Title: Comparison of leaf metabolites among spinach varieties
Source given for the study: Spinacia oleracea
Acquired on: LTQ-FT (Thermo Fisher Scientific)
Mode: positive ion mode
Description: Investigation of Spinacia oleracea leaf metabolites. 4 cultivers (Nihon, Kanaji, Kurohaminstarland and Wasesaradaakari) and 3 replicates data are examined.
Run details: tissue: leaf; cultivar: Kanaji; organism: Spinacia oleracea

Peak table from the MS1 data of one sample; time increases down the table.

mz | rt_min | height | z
1120.726 | 33.45 | 1.1e4 | -
812.414 | 33.45 | 7.1e3 | -
188.020 | 33.45 | 4.1e3 | -
810.899 | 33.48 | 1.6e4 | -
198.185 | 33.48 | 7.7e3 | -
142.097 | 33.52 | 1.8e4 | -
1140.651 | 33.52 | 7.4e3 | -
266.232 | 33.55 | 3.5e4 | -
188.019 | 33.55 | 1.2e4 | -
818.411 | 33.55 | 8.3e3 | -
697.138 | 33.55 | 7.6e3 | -
469.353 | 33.59 | 4.5e4 | -
377.041 | 33.59 | 3.8e4 | -
610.210 | 33.59 | 1.0e4 | -
540.955 | 33.59 | 6.0e3 | -
304.637 | 33.66 | 4.0e3 | -
681.119 | 33.73 | 1.6e4 | -
377.032 | 33.73 | 5.1e3 | -
553.261 | 33.79 | 1.1e4 | -
280.248 | 33.79 | 7.3e3 | -
188.019 | 33.85 | 9.3e3 | -
812.442 | 33.92 | 3.4e4 | -
249.206 | 33.92 | 1.3e4 | -
1495.725 | 33.92 | 1.1e4 | -
235.165 | 33.92 | 1.0e4 | -
825.390 | 33.96 | 3.0e4 | -
842.416 | 33.96 | 1.8e4 | -
235.182 | 33.96 | 1.3e4 | -
539.623 | 33.96 | 1.1e4 | -
377.041 | 33.99 | 3.9e4 | -
714.550 | 33.99 | 1.2e4 | -
224.185 | 33.99 | 1.1e4 | -
781.436 | 34.03 | 2.4e4 | -
551.351 | 34.03 | 9.1e3 | -
599.408 | 34.10 | 9.6e3 | -
236.184 | 34.14 | 3.3e4 | -
541.281 | 34.14 | 2.3e4 | -
376.042 | 34.14 | 1.8e4 | -
249.206 | 34.24 | 1.3e4 | -
266.232 | 34.28 | 3.6e4 | -
609.262 | 34.28 | 1.4e4 | -
810.432 | 34.28 | 9.7e3 | 2
143.118 | 34.28 | 5.2e3 | -
142.097 | 34.35 | 2.4e4 | -
711.154 | 34.39 | 4.4e4 | -
609.263 | 34.39 | 1.5e4 | 1
1118.720 | 34.42 | 4.3e4 | -
469.353 | 34.42 | 3.8e4 | -
377.041 | 34.42 | 3.6e4 | 1
269.812 | 34.42 | 9.3e3 | -
540.933 | 34.42 | 5.5e3 | -
236.184 | 34.46 | 2.5e4 | -
1139.649 | 34.46 | 1.5e4 | 1
553.595 | 34.46 | 1.5e4 | -
142.098 | 34.50 | 2.0e4 | -
1005.074 | 34.50 | 1.5e4 | -
376.042 | 34.50 | 1.3e4 | -
1004.514 | 34.50 | 7.3e3 | -
843.453 | 34.53 | 9.8e3 | -
469.353 | 34.57 | 3.9e4 | -
1003.820 | 34.57 | 2.2e4 | -
612.207 | 34.57 | 1.6e4 | -
188.019 | 34.57 | 8.7e3 | -
1120.727 | 34.64 | 1.3e4 | -
681.144 | 34.68 | 3.3e4 | 1
1004.823 | 34.68 | 2.4e4 | -
609.299 | 34.68 | 6.9e3 | -
1004.071 | 34.72 | 3.7e4 | 2
266.232 | 34.72 | 3.6e4 | -
379.038 | 34.72 | 3.1e4 | -
810.378 | 34.72 | 1.9e4 | 1
1119.724 | 34.75 | 3.0e4 | -
1276.916 | 34.75 | 2.8e4 | -
1277.418 | 34.75 | 2.1e4 | -
810.398 | 34.75 | 2.0e4 | -
737.493 | 34.75 | 1.9e4 | -
1276.667 | 34.75 | 1.7e4 | 2
394.346 | 34.75 | 8.7e3 | -
811.436 | 34.75 | 5.8e3 | -
1118.667 | 34.75 | 5.5e3 | -
469.353 | 34.79 | 4.1e4 | 1
1029.328 | 34.79 | 1.3e4 | -
142.097 | 34.83 | 2.7e4 | -
377.032 | 34.83 | 4.4e3 | -
377.041 | 34.86 | 4.0e4 | -
236.184 | 34.86 | 3.2e4 | -
803.657 | 34.86 | 5.5e3 | -
359.749 | 34.90 | 8.9e3 | -
376.042 | 34.93 | 1.6e4 | -
188.019 | 34.93 | 6.2e3 | -
469.353 | 34.97 | 3.7e4 | -
810.899 | 35.01 | 2.0e4 | -
1123.676 | 35.04 | 2.5e4 | -
539.623 | 35.04 | 1.1e4 | -
617.419 | 35.15 | 4.3e4 | 1
236.184 | 35.15 | 2.9e4 | -
188.018 | 35.18 | 1.1e4 | -
380.023 | 35.18 | 6.0e3 | -
377.041 | 35.29 | 3.9e4 | -
1132.736 | 35.29 | 9.5e3 | -
